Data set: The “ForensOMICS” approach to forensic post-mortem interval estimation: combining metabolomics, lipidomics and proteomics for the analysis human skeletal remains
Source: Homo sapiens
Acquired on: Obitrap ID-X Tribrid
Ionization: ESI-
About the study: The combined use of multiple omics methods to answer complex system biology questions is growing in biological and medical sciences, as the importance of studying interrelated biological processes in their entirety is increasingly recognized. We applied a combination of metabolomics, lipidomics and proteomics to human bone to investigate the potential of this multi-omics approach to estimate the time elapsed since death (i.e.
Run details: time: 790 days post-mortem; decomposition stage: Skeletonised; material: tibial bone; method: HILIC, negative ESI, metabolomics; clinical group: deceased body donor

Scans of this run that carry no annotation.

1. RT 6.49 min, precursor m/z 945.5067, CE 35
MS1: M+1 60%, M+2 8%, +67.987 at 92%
m/z 97.0725 = 43 | 118.9654 = 71 | 124.9235 = 60 | 146.8933 = 64 | 146.9603 = 280 | 174.9549 = 1000 | 242.0565 = 74 | 242.9410 = 160 | 379.3060 = 95 | 730.4170 = 91 | 737.0457 = 93.

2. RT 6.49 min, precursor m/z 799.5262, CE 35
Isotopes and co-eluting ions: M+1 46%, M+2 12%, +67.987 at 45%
m/z 96.9594 = 1000 | 96.9690 = 319 | 103.1087 = 97 | 116.0620 = 106 | 124.9286 = 126 | 141.9978 = 130 | 245.2476 = 145 | 305.1107 = 164 | 379.9838 = 159 | 457.5036 = 185 | 511.9311 = 184 | 622.8544 = 209 | 687.5402 = 323 | 799.5294 = 322.

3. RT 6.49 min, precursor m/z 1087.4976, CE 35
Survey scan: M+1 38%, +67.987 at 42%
m/z 112.9848 = 1000 | 124.0686 = 223 | 221.2426 = 288 | 248.9589 = 857 | 331.3371 = 345 | 427.8669 = 331 | 463.8832 = 325 | 547.8839 = 338 | 574.9066 = 374 | 830.6881 = 407 | 859.2621 = 380.

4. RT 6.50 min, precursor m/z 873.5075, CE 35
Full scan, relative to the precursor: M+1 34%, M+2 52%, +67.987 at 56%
m/z 96.1052 = 208 | 102.9562 = 977 | 103.1080 = 216 | 104.0242 = 247 | 111.0396 = 251 | 126.9324 = 254 | 128.1465 = 281 | 312.2195 = 350 | 329.0074 = 402 | 687.5421 = 1000 | 792.9621 = 472.

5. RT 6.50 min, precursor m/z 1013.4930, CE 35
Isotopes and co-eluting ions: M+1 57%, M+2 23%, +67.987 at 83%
m/z 111.1499 = 98 | 146.8959 = 113 | 146.9602 = 189 | 152.1952 = 130 | 172.1502 = 144 | 174.9550 = 1000 | 185.8382 = 162 | 200.8479 = 182 | 211.9800 = 159 | 242.9418 = 276 | 258.3190 = 167 | 349.4164 = 165 | 424.9200 = 176 | 439.8382 = 191 | 457.3753 = 180 | 695.9261 = 192 | 803.9598 = 186 | 855.2669 = 192.

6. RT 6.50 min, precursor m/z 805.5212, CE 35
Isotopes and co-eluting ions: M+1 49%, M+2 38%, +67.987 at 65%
m/z 95.8983 = 28 | 102.9560 = 210 | 102.9956 = 31 | 121.1475 = 33 | 132.8446 = 37 | 154.9177 = 39 | 197.0211 = 51 | 218.8127 = 53 | 296.2095 = 53 | 627.5177 = 1000 | 687.5424 = 118 | 735.8450 = 57 | 759.6147 = 704.

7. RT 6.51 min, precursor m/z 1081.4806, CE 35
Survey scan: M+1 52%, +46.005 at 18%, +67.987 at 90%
m/z 107.1250 = 169 | 109.8640 = 191 | 116.9138 = 195 | 118.8970 = 169 | 124.9257 = 156 | 174.9549 = 1000 | 186.8559 = 212 | 196.2513 = 213 | 201.9679 = 217 | 242.9418 = 419 | 316.1672 = 255 | 328.3574 = 243 | 557.1235 = 240 | 870.4266 = 306.

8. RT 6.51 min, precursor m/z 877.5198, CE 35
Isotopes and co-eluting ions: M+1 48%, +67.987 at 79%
m/z 146.9604 = 759 | 146.9659 = 117 | 150.0861 = 109 | 174.9550 = 1000 | 238.7975 = 122 | 253.1152 = 129 | 268.9714 = 159 | 386.1878 = 154 | 418.2507 = 161 | 536.7618 = 166 | 628.9783 = 135 | 699.2252 = 151 | 699.5585 = 333 | 717.2744 = 146 | 736.3001 = 145 | 740.3731 = 155 | 741.6069 = 230 | 800.1411 = 146.

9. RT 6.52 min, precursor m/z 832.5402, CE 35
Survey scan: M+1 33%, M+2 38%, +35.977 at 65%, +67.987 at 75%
m/z 105.1260 = 194 | 116.9765 = 258 | 141.9545 = 278 | 148.0460 = 264 | 157.0359 = 280 | 160.9413 = 271 | 199.1803 = 303 | 224.8770 = 307 | 283.0096 = 332 | 307.0845 = 356 | 319.8279 = 354 | 477.1689 = 417 | 711.7487 = 407 | 775.0728 = 399 | 786.4462 = 1000 | 806.3378 = 343.

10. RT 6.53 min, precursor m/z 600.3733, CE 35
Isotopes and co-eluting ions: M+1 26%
m/z 194.9695 = 342 | 220.0714 = 371 | 290.0887 = 349 | 418.8431 = 359 | 464.2735 = 384 | 469.3422 = 359 | 480.2934 = 454 | 481.8140 = 334 | 554.3225 = 572 | 554.3686 = 1000.

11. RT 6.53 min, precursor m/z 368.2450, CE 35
m/z 132.0194 = 148 | 199.0447 = 161 | 224.0761 = 507 | 294.2170 = 138 | 296.0969 = 374 | 324.0918 = 1000.

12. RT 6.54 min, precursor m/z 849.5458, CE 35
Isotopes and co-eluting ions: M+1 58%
m/z 94.8648 = 88 | 108.9794 = 104 | 131.9774 = 132 | 144.1451 = 141 | 147.0484 = 162 | 247.8986 = 176 | 297.2779 = 276 | 319.1976 = 208 | 558.8014 = 185 | 616.0302 = 186 | 849.5463 = 1000.

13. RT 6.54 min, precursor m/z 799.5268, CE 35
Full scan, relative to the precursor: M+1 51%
m/z 86.0506 = 303 | 96.9596 = 1000 | 101.0358 = 310 | 124.9070 = 409 | 185.9640 = 505 | 186.9179 = 515 | 277.2563 = 580 | 302.8648 = 516 | 329.1063 = 561 | 370.1830 = 575 | 549.3388 = 666 | 568.9303 = 672.

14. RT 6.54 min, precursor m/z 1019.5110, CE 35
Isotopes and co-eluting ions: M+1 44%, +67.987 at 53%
m/z 112.9850 = 1000 | 161.0467 = 393 | 269.9482 = 466 | 319.9250 = 424 | 334.3193 = 401 | 472.6737 = 416 | 492.7730 = 486 | 844.8773 = 454 | 961.2372 = 590 | 1002.1633 = 512.

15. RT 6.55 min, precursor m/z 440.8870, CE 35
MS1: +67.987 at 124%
m/z 90.9594 = 157 | 140.0841 = 158 | 146.9604 = 349 | 174.9550 = 1000 | 304.9125 = 968 | 323.3280 = 155 | 427.5213 = 165.

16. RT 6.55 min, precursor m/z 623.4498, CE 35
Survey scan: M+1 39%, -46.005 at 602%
m/z 105.0275 = 870 | 225.2549 = 796 | 312.3304 = 885 | 356.8720 = 756 | 449.0803 = 1000.

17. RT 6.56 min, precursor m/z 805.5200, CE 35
m/z 102.9561 = 53 | 105.1407 = 27 | 111.0040 = 31 | 127.1291 = 29 | 179.1696 = 36 | 259.1367 = 36 | 272.3262 = 45 | 627.5184 = 1000 | 747.6754 = 45 | 759.6151 = 354.

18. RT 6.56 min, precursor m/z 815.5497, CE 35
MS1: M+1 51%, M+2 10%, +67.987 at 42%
m/z 98.9893 = 77 | 107.0534 = 92 | 112.9848 = 1000 | 185.9259 = 157 | 274.8818 = 144 | 412.9628 = 138 | 450.2337 = 149 | 486.3438 = 136 | 501.1391 = 151 | 555.8077 = 173 | 687.5412 = 485 | 695.5530 = 159 | 718.3289 = 163 | 796.4366 = 186.

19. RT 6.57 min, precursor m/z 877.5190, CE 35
m/z 107.1233 = 191 | 117.8707 = 251 | 134.9824 = 244 | 142.8931 = 258 | 174.9549 = 500 | 263.2796 = 352 | 467.1185 = 344 | 538.5274 = 457 | 699.5597 = 1000 | 831.6537 = 652.

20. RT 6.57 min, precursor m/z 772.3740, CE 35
m/z 100.9329 = 324 | 115.9200 = 80 | 119.9091 = 71 | 158.9746 = 234 | 161.8449 = 91 | 163.0356 = 86 | 222.7455 = 99 | 462.2848 = 879 | 492.3648 = 103 | 594.3807 = 1000 | 726.4779 = 557.

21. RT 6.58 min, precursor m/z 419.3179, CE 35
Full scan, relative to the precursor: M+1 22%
m/z 89.0237 = 1000 | 94.9376 = 236 | 137.1140 = 227 | 148.9558 = 233 | 223.9413 = 221 | 341.6861 = 234 | 357.2811 = 486 | 375.2729 = 303.

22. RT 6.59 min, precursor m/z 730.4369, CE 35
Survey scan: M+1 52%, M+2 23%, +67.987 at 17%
m/z 103.1018 = 132 | 108.0140 = 144 | 123.0812 = 153 | 462.2845 = 360 | 463.2869 = 236 | 464.2825 = 354 | 537.9846 = 246 | 553.1743 = 248 | 554.3381 = 697 | 596.3855 = 342 | 686.4326 = 1000.

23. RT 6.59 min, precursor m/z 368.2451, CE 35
m/z 70.0918 = 189 | 208.1119 = 251 | 224.0759 = 895 | 296.0969 = 763 | 324.0914 = 1000.

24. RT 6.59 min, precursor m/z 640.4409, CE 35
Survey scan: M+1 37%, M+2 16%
m/z 80.9651 = 502 | 423.8223 = 626 | 438.7942 = 542 | 451.3762 = 1000 | 598.9248 = 500 | 613.4496 = 525.

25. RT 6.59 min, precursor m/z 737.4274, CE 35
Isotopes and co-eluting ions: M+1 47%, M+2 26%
m/z 94.8758 = 75 | 100.9329 = 739 | 104.1256 = 83 | 115.9199 = 386 | 156.9694 = 127 | 158.9744 = 1000 | 183.1626 = 123 | 187.1530 = 144 | 227.2587 = 133 | 311.9007 = 183 | 362.1156 = 154 | 375.3295 = 155 | 451.3741 = 152 | 519.7875 = 188 | 687.5421 = 213 | 718.3169 = 164.

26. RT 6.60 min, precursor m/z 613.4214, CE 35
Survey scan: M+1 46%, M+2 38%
m/z 112.9851 = 1000 | 115.0949 = 875 | 161.8076 = 994 | 324.0128 = 850 | 328.3845 = 898 | 330.1807 = 801 | 339.3917 = 851 | 401.0938 = 1000 | 432.1568 = 889 | 550.8723 = 830.

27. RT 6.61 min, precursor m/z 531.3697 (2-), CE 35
m/z 147.2854 = 228 | 147.2943 = 321 | 147.3038 = 431 | 147.3131 = 950 | 147.3228 = 387 | 147.3312 = 327 | 152.6853 = 214 | 163.2658 = 196 | 172.8764 = 202 | 173.4007 = 670 | 173.4102 = 1000 | 174.9551 = 371 | 177.0817 = 215 | 181.1237 = 211 | 204.8433 = 187 | 417.5546 = 261 | 492.8288 = 223 | 504.6415 = 278.

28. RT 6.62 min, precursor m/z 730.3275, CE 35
m/z 86.9313 = 78 | 100.9336 = 229 | 115.9206 = 169 | 124.9481 = 94 | 152.8214 = 73 | 158.9754 = 141 | 186.7860 = 78 | 187.0949 = 85 | 370.3221 = 85 | 375.2390 = 205 | 462.2877 = 884 | 552.3392 = 953 | 594.3866 = 678 | 645.3780 = 111 | 684.4365 = 1000 | 716.0716 = 77.

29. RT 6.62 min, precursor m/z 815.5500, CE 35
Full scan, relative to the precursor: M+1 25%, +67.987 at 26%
m/z 101.0525 = 482 | 112.9850 = 814 | 124.9486 = 644 | 127.0931 = 533 | 146.9444 = 680 | 170.7948 = 692 | 200.8126 = 731 | 221.1734 = 659 | 267.3070 = 668 | 304.9321 = 1000 | 429.0138 = 880 | 621.1044 = 951 | 630.7905 = 939 | 751.2547 = 847.

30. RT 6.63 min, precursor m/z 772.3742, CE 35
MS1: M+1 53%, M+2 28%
m/z 100.9329 = 304 | 115.9200 = 302 | 124.8731 = 68 | 124.9106 = 89 | 142.9373 = 73 | 158.9745 = 436 | 245.7450 = 98 | 265.2520 = 101 | 268.1186 = 95 | 316.9329 = 122 | 388.0556 = 106 | 462.2841 = 630 | 494.0794 = 121 | 581.9577 = 98 | 586.0197 = 104 | 586.9849 = 106 | 594.3809 = 1000 | 726.4774 = 720.

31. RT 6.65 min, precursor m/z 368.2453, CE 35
m/z 81.0009 = 231 | 107.0884 = 240 | 107.0979 = 235 | 159.1831 = 249 | 199.0447 = 519 | 224.0759 = 700 | 266.1235 = 259 | 296.0972 = 847 | 324.0919 = 1000.

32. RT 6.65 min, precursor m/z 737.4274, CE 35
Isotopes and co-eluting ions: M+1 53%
m/z 100.9329 = 1000 | 107.1205 = 255 | 109.9379 = 172 | 115.9200 = 424 | 147.1108 = 274 | 158.9747 = 823 | 182.8856 = 289 | 199.8483 = 302 | 227.8819 = 289 | 617.6400 = 342.

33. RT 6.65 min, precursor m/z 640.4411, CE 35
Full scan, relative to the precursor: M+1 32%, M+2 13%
m/z 130.9046 = 852 | 161.0595 = 979 | 193.0209 = 979 | 193.8879 = 850 | 370.0283 = 1000 | 428.0961 = 918 | 472.4134 = 959 | 551.1239 = 952.

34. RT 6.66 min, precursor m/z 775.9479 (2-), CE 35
m/z 145.8115 = 58 | 151.3986 = 63 | 163.3717 = 61 | 173.4074 = 1000 | 180.5017 = 63 | 196.5450 = 66 | 278.9024 = 87 | 287.8701 = 77 | 290.0864 = 220 | 357.9674 = 72 | 373.3463 = 73 | 408.2664 = 100 | 414.3132 = 90 | 581.1818 = 145 | 730.4813 = 78 | 775.9485 = 738 | 832.4016 = 81 | 1123.0558 = 82.

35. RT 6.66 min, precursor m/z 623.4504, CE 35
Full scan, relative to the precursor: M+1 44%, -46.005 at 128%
m/z 111.9055 = 823 | 320.8017 = 774 | 334.3864 = 847 | 336.3546 = 862 | 496.5286 = 1000.

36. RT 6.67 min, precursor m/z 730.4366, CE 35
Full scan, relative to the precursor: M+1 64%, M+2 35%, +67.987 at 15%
m/z 100.9330 = 154 | 103.8559 = 115 | 115.0265 = 127 | 129.0286 = 125 | 203.8771 = 193 | 204.9121 = 181 | 205.8728 = 170 | 249.8104 = 178 | 269.0257 = 176 | 374.4413 = 189 | 462.2844 = 279 | 463.2856 = 313 | 506.6151 = 209 | 512.1152 = 194 | 554.3351 = 524 | 593.4774 = 211 | 596.3828 = 445 | 686.4308 = 1000.

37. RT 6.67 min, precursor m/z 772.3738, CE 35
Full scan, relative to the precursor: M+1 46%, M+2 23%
m/z 100.9329 = 441 | 107.1395 = 73 | 115.9200 = 233 | 124.9674 = 98 | 140.1205 = 79 | 156.8196 = 82 | 158.9744 = 406 | 225.8908 = 103 | 257.9285 = 97 | 367.3547 = 108 | 423.2753 = 96 | 462.2844 = 666 | 490.7960 = 105 | 566.9600 = 88 | 594.3809 = 1000 | 603.0311 = 100 | 618.6315 = 95 | 726.4777 = 544.

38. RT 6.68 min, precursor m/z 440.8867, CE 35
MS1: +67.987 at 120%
m/z 82.1158 = 152 | 99.9583 = 154 | 146.9605 = 371 | 159.0098 = 163 | 164.1064 = 135 | 174.9551 = 1000 | 198.8562 = 161 | 202.8856 = 161 | 304.9128 = 911 | 308.0143 = 178 | 342.1388 = 170.

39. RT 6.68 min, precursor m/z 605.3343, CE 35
m/z 76.0616 = 90 | 100.9330 = 1000 | 107.0516 = 85 | 112.9849 = 138 | 115.8569 = 102 | 115.9199 = 472 | 123.0006 = 92 | 145.9279 = 80 | 158.9746 = 855 | 170.8583 = 99 | 188.0205 = 82 | 231.0853 = 88 | 296.9096 = 97 | 343.8605 = 100 | 486.7985 = 101 | 517.9713 = 88 | 561.9708 = 88.

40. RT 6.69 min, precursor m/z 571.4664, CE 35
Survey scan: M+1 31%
m/z 104.1181 = 575 | 142.8953 = 558 | 191.8174 = 528 | 229.1891 = 662 | 242.8966 = 583 | 275.1216 = 725 | 296.7417 = 595 | 353.0027 = 634 | 374.3137 = 662 | 392.2351 = 606 | 393.2294 = 1000 | 444.0435 = 631 | 462.4855 = 566 | 525.3310 = 704.

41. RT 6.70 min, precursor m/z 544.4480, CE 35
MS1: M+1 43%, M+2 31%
m/z 148.9216 = 71 | 149.1210 = 72 | 150.9967 = 65 | 184.0416 = 72 | 294.1432 = 77 | 375.2375 = 125 | 466.5558 = 62 | 477.5303 = 86 | 480.2956 = 671 | 498.3063 = 1000 | 508.8026 = 64.

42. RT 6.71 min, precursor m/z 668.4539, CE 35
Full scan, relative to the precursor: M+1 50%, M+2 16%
m/z 94.1180 = 51 | 100.9330 = 703 | 102.9474 = 50 | 105.8719 = 51 | 115.9201 = 494 | 158.9746 = 1000 | 162.8597 = 53 | 242.7437 = 53 | 352.2509 = 55.

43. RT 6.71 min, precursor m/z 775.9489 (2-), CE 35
m/z 173.4024 = 1000 | 173.4123 = 407 | 189.8861 = 86 | 213.2002 = 114 | 219.9412 = 85 | 220.0428 = 85 | 232.5675 = 97 | 242.6115 = 90 | 244.1777 = 101 | 249.1475 = 112 | 333.1080 = 126 | 344.7746 = 111 | 396.4207 = 106 | 526.9645 = 115 | 699.7375 = 112 | 715.5610 = 387 | 775.9482 = 845 | 842.0500 = 122.

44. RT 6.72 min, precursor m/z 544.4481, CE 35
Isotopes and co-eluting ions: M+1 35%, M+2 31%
m/z 81.9284 = 364 | 241.9359 = 396 | 272.7510 = 429 | 417.4687 = 379 | 429.9085 = 350 | 451.4435 = 348 | 482.2939 = 679 | 500.3051 = 1000 | 515.0213 = 357.

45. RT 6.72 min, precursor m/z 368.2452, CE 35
m/z 64.0919 = 206 | 109.0546 = 200 | 193.8370 = 230 | 199.0448 = 448 | 224.0760 = 683 | 229.0608 = 263 | 269.2584 = 239 | 278.0453 = 230 | 296.0968 = 619 | 324.0915 = 1000 | 337.8705 = 257.

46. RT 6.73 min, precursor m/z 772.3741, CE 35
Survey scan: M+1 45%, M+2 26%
m/z 99.0556 = 65 | 100.9329 = 375 | 107.0586 = 77 | 115.9199 = 247 | 138.9720 = 88 | 158.9745 = 696 | 171.8909 = 90 | 181.1195 = 91 | 191.0717 = 94 | 267.8307 = 109 | 272.2265 = 117 | 332.2721 = 121 | 462.2841 = 784 | 489.3207 = 126 | 594.3807 = 1000 | 607.7007 = 112 | 726.4771 = 823.

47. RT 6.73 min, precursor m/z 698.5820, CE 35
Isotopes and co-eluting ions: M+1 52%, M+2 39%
m/z 87.9908 = 656 | 132.1036 = 524 | 175.9731 = 610 | 187.9094 = 660 | 194.1890 = 587 | 217.8229 = 604 | 230.7998 = 584 | 249.8120 = 599 | 385.3369 = 584 | 416.4498 = 600 | 426.9898 = 572 | 435.9150 = 567 | 473.1578 = 645 | 514.8696 = 1000 | 592.6393 = 672 | 629.7438 = 649.

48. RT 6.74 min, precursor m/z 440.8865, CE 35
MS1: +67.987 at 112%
m/z 104.8608 = 90 | 128.0206 = 97 | 146.9604 = 205 | 172.8427 = 101 | 174.9552 = 748 | 218.1087 = 96 | 252.2376 = 112 | 304.9127 = 1000 | 370.9006 = 107.

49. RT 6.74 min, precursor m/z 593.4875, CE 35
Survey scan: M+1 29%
m/z 84.0085 = 1000 | 112.0119 = 278 | 128.9795 = 206 | 131.9442 = 224 | 160.0748 = 255 | 277.1418 = 462 | 330.3743 = 254 | 508.4719 = 584.

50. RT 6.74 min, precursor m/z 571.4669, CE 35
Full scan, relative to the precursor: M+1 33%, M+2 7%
m/z 109.9149 = 618 | 121.8890 = 586 | 124.9825 = 708 | 164.9263 = 1000 | 220.2553 = 650 | 350.9330 = 554.

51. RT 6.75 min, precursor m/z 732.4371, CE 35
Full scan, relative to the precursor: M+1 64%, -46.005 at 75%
m/z 104.8855 = 128 | 111.9822 = 154 | 113.8810 = 143 | 123.0529 = 171 | 126.1673 = 135 | 134.9316 = 173 | 140.8908 = 183 | 162.0905 = 193 | 217.0588 = 180 | 239.2268 = 199 | 313.1823 = 273 | 423.4917 = 203 | 464.2888 = 337 | 553.3364 = 219 | 596.3824 = 263 | 686.4330 = 1000 | 708.6561 = 255 | 718.3254 = 239.

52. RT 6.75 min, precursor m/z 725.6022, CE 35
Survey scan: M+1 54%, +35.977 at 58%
m/z 93.0976 = 1000 | 107.0094 = 928 | 190.9935 = 909 | 215.9508 = 788.

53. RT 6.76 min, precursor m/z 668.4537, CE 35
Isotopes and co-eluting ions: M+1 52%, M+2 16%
m/z 100.9331 = 927 | 115.9201 = 510 | 116.9279 = 22 | 158.9748 = 1000.

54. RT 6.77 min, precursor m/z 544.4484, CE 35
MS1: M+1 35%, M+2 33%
m/z 118.1009 = 69 | 164.8604 = 65 | 184.0432 = 70 | 266.1887 = 69 | 328.1730 = 73 | 334.0546 = 72 | 349.9583 = 68 | 375.2377 = 194 | 462.2811 = 85 | 480.2953 = 609 | 487.9886 = 72 | 498.3062 = 1000 | 508.9579 = 80 | 536.5774 = 73 | 544.4479 = 458.

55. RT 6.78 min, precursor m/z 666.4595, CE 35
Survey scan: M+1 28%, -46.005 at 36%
m/z 98.9386 = 1000 | 113.9254 = 396 | 124.9984 = 345 | 156.9801 = 939 | 294.0197 = 277 | 383.0843 = 249 | 384.7984 = 331 | 390.0015 = 271 | 531.7284 = 273.

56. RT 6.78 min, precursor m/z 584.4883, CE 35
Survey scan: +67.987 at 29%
m/z 102.0200 = 96 | 124.9634 = 106 | 259.3028 = 126 | 490.4590 = 131 | 538.4826 = 1000.

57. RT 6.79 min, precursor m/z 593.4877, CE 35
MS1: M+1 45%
m/z 84.0085 = 1000 | 85.8807 = 313 | 109.8529 = 292 | 200.2397 = 327 | 264.1719 = 268 | 288.0064 = 297 | 305.2514 = 300 | 390.4401 = 279 | 469.8965 = 351 | 482.5183 = 285 | 490.5284 = 271 | 508.4717 = 521 | 573.9606 = 311.

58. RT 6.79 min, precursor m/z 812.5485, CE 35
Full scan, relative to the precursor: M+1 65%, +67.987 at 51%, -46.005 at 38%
m/z 92.8913 = 347 | 99.9771 = 326 | 102.0261 = 299 | 112.9850 = 1000 | 124.9958 = 599 | 206.8953 = 508 | 298.9991 = 560 | 362.6525 = 552 | 372.1016 = 708 | 372.2448 = 520 | 376.4117 = 653.

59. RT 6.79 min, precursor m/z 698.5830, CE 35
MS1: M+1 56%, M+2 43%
m/z 89.0139 = 750 | 91.0001 = 620 | 107.1033 = 903 | 279.7100 = 829 | 374.6548 = 835 | 450.1366 = 773 | 502.7858 = 786 | 578.2834 = 805 | 698.5856 = 1000.

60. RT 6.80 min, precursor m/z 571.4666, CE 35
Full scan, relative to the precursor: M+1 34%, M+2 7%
m/z 82.9565 = 636 | 105.9979 = 598 | 107.0207 = 805 | 145.0806 = 676 | 169.8132 = 558 | 192.9086 = 589 | 237.9334 = 612 | 278.7471 = 625 | 312.9139 = 521 | 393.2309 = 1000 | 432.0222 = 616 | 450.9768 = 632 | 525.3309 = 827.
